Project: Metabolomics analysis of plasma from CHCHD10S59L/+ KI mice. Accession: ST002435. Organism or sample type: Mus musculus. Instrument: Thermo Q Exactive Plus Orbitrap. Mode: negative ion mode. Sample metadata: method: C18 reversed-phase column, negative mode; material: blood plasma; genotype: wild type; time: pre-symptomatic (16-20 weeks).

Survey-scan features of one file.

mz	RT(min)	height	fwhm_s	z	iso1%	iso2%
117.055	3.92	2.1e5	5	-	-	-
114.950	3.94	1.3e5	170	-	-	-
285.910	3.95	2.3e5	314	-	-	-
99.925	3.95	4.5e5	20	-	-	-
117.018	3.98	1.8e5	26	-	-	-
111.019	4.14	1.8e5	41	-	-	-
117.018	4.14	1.7e5	4	-	-	-
207.836	4.18	7.3e5	330	-	-	-
291.084	4.18	3.6e5	1	-	-	-
215.032	4.18	3.2e5	1	-	-	-
102.956	4.18	2.5e5	1	-	-	-
163.846	4.18	1.6e5	230	-	-	-
90.932	4.23	2.1e5	22	-	-	-
205.936	4.26	2.1e5	313	-	-	-
117.018	4.31	1.9e5	13	-	-	-
179.936	4.33	2.7e5	382	-	-	-
227.894	4.37	2.1e5	272	-	-	-
113.925	4.40	1.9e5	15	-	-	-
99.925	4.42	5.0e5	30	-	-	-
90.932	4.43	2.0e5	11	-	-	-
118.926	4.43	2.4e5	5	-	-	-
144.066	4.45	2.2e5	6	-	-	-
113.925	4.46	1.8e5	3	-	-	-
118.926	4.46	2.7e5	13	-	-	-
308.099	4.46	2.0e5	368	-	-	-
117.018	4.46	2.0e5	2	-	-	-
161.849	4.49	1.4e5	230	-	-	-
173.045	4.50	1.3e5	5	-	-	-
90.932	4.50	1.8e5	2	-	-	-
99.925	4.52	4.7e5	2	-	-	-
283.069	4.52	2.6e5	4	1	12	-
113.925	4.52	1.9e5	4	-	-	-
117.918	4.52	1.3e5	52	-	-	-
113.925	4.55	2.1e5	3	-	-	-
117.018	4.56	2.3e5	7	-	-	-
90.932	4.56	2.0e5	8	-	-	-
113.023	4.59	2.2e5	34	-	-	-
111.019	4.60	1.7e5	16	-	-	-
113.925	4.61	2.0e5	2	-	-	-
113.925	4.63	2.0e5	1	-	-	-
113.023	4.67	2.1e5	10	-	-	-
87.007	4.68	4.5e5	407	1	5	-
99.925	4.69	5.1e5	13	-	-	-
187.873	4.69	1.4e5	274	-	-	-
111.019	4.69	1.7e5	3	-	-	-
225.897	4.71	6.2e5	321	-	-	-
146.960	4.71	2.2e5	111	-	-	-
209.833	4.71	2.3e5	270	-	-	-
219.845	4.72	1.7e5	328	-	-	-
128.034	4.73	4.5e5	230	-	-	-
157.862	4.75	3.4e5	286	-	-	-
117.918	4.77	1.3e5	11	-	-	-
101.023	4.77	3.6e5	333	-	-	-
97.065	4.79	1.2e5	4	-	-	-
118.926	4.80	2.9e5	10	-	-	-
159.065	4.80	2.0e5	8	-	-	-
122.893	4.81	3.7e5	257	-	-	-
113.925	4.83	2.5e5	13	-	-	-
117.018	4.83	2.7e5	16	-	-	-
117.055	4.84	1.7e5	6	-	-	-
117.918	4.85	1.4e5	12	-	-	-
118.926	4.85	2.7e5	10	-	-	-
111.019	4.85	1.9e5	34	-	-	-
235.082	4.87	1.4e5	4	-	-	-
309.110	4.88	1.5e5	3	-	-	-
124.890	4.90	1.2e5	292	-	-	-
236.093	4.98	1.5e5	4	-	-	-
101.060	4.99	1.6e5	21	-	-	-
326.125	4.99	5.4e5	5	1	15	-
164.071	5.00	1.9e5	5	-	-	-
205.071	5.00	1.3e5	6	-	-	-
118.926	5.01	2.5e5	2	-	-	-
90.932	5.02	2.0e5	24	-	-	-
257.914	5.03	1.6e5	273	1	16	-
411.124	5.05	1.4e5	3	1	26	-
99.925	5.08	5.7e5	24	-	-	-
117.018	5.09	2.7e5	2	-	-	-
160.841	5.10	1.9e5	252	-	-	-
117.018	5.11	2.3e5	2	-	-	-
287.089	5.13	2.4e5	3	1	16	-
241.083	5.13	3.0e5	3	1	13	-
146.960	5.15	2.3e5	32	-	-	-
159.859	5.16	2.1e5	292	-	-	-
90.932	5.16	2.3e5	10	-	-	-
117.018	5.16	2.6e5	10	-	-	-
127.869	5.17	1.1e5	262	-	-	-
188.092	5.19	1.2e5	4	-	-	-
158.081	5.21	1.3e5	4	-	-	-
187.061	5.24	6.6e5	3	1	8	-
271.071	5.25	3.7e5	4	1	16	-
348.006	5.26	1.9e5	3	-	-	-
394.011	5.26	1.2e5	3	-	-	-
90.932	5.30	2.2e5	16	-	-	-
229.874	5.31	1.6e5	290	-	-	-
117.018	5.32	2.2e5	2	-	-	-
194.045	5.32	1.8e5	3	-	-	-
204.981	5.32	1.3e5	5	-	-	-
298.105	5.33	1.2e5	3	-	-	-
144.923	5.33	6.7e5	160	-	-	-
117.018	5.35	2.4e5	21	-	-	-
301.057	5.38	2.2e5	3	1	17	-
190.928	5.41	2.8e5	363	-	-	-
213.004	5.41	2.9e5	4	1	11	-
185.042	5.43	1.1e5	8	-	-	-
261.979	5.45	1.6e5	15	-	-	-
118.926	5.50	2.9e5	33	-	-	-
146.938	5.51	2.4e5	229	-	-	-
144.923	5.56	7.0e5	14	-	-	-
187.941	5.56	1.6e5	360	-	-	-
428.112	5.57	5.2e5	3	1	25	30
221.842	5.57	1.1e5	278	-	-	-
125.023	5.58	2.5e5	10	1	7	-
118.926	5.58	2.5e5	1	-	-	-
414.097	5.59	2.1e5	3	1	21	32
111.019	5.59	1.9e5	50	-	-	-
195.077	5.61	1.3e5	5	-	-	-
118.926	5.64	2.8e5	6	-	-	-
184.061	5.65	3.4e5	3	1	9	-
176.038	5.70	2.0e5	5	-	-	-
357.083	5.73	2.3e5	3	1	17	-
202.018	5.73	1.6e5	4	-	-	-
113.023	5.74	2.5e5	128	-	-	-
411.124	5.75	1.5e5	3	1	22	-
131.070	5.76	1.6e5	4	-	-	-
146.960	5.76	2.7e5	30	-	-	-
163.897	5.77	1.4e5	238	-	-	-
200.092	5.77	1.1e5	4	-	-	-
109.065	5.79	2.6e5	3	-	-	-
153.055	5.79	2.1e5	3	-	-	-
171.066	5.79	1.7e5	4	-	-	-
90.932	5.79	2.2e5	57	-	-	-
212.054	5.80	1.2e5	4	-	-	-
113.925	5.80	3.3e5	58	-	-	-
365.136	5.80	2.2e5	4	-	-	-
162.838	5.82	1.7e5	271	-	-	-
61.987	5.86	3.3e5	105	-	-	-
117.018	5.86	2.3e5	27	-	-	-
118.926	5.86	3.1e5	18	-	-	-
189.076	5.87	1.8e5	3	-	-	-
115.039	5.88	6.0e5	11	1	7	-
200.092	5.92	6.8e5	3	1	12	-
137.023	5.95	3.8e5	4	-	-	-
132.867	5.98	2.9e5	85	-	-	-
187.061	6.00	2.5e5	8	-	-	-
129.055	6.01	1.4e5	33	-	-	-
181.050	6.02	6.6e5	4	1	11	-
175.097	6.03	1.1e5	4	-	-	-
202.108	6.06	1.4e5	3	-	-	-
125.872	6.10	1.7e5	276	-	-	-
118.926	6.11	2.9e5	6	-	-	-
236.048	6.16	1.7e5	3	1	12	-
118.926	6.16	2.6e5	3	-	-	-
208.061	6.18	6.9e5	4	1	12	-
118.926	6.21	3.0e5	7	-	-	-
134.894	6.24	7.1e5	303	-	-	-
131.070	6.25	1.8e5	5	-	-	-
259.130	6.26	2.0e5	3	1	9	-
207.114	6.27	1.2e5	4	-	-	-
178.864	6.28	1.6e5	143	-	-	-
146.053	6.28	4.4e5	54	-	-	-
202.108	6.28	3.7e5	3	1	11	-
213.038	6.28	1.2e5	37	-	-	-
229.003	6.30	1.7e5	39	-	-	-
235.020	6.30	1.3e5	29	-	-	-
83.049	6.30	1.4e5	42	-	-	-
101.060	6.31	4.7e5	53	1	7	-
289.974	6.31	3.3e5	59	-	-	-
118.926	6.31	3.1e5	12	-	-	-
118.932	6.33	1.1e5	2	-	-	-
385.091	6.36	1.4e5	3	-	-	-
144.045	6.38	3.7e5	6	-	-	-
169.014	6.43	3.4e5	4	1	10	-
117.018	6.43	2.4e5	20	-	-	-
185.045	6.43	1.8e5	4	-	-	-
146.960	6.47	3.1e5	42	-	-	-
117.018	6.47	1.9e5	2	-	-	-
259.130	6.50	5.5e5	4	1	12	-
128.959	6.50	1.6e5	350	-	-	-
222.077	6.50	1.6e5	4	-	-	-
117.018	6.54	2.2e5	6	-	-	-
217.865	6.57	5.1e5	300	-	-	-
158.081	6.58	6.5e5	4	1	8	-
118.926	6.58	2.8e5	6	-	-	-
174.022	6.60	3.7e5	6	1	6	-
273.066	6.61	1.4e5	20	-	-	-
117.918	6.62	2.6e5	97	-	-	-
118.932	6.63	1.2e5	6	-	-	-
215.868	6.63	7.5e5	303	-	-	-
219.087	6.65	6.2e5	27	-	-	-
117.018	6.68	2.1e5	10	-	-	-
118.926	6.70	2.9e5	10	-	-	-
171.066	6.73	1.6e5	39	-	-	-
202.108	6.73	5.1e5	4	1	10	-
111.019	6.74	2.2e5	66	-	-	-
139.039	6.74	4.2e5	26	-	-	-
138.868	6.74	1.1e5	134	-	-	-
189.076	6.75	1.8e5	49	-	-	-
122.024	6.76	1.6e5	16	-	-	-
321.149	6.77	1.3e5	3	-	-	-
182.045	6.77	4.3e5	3	1	12	-
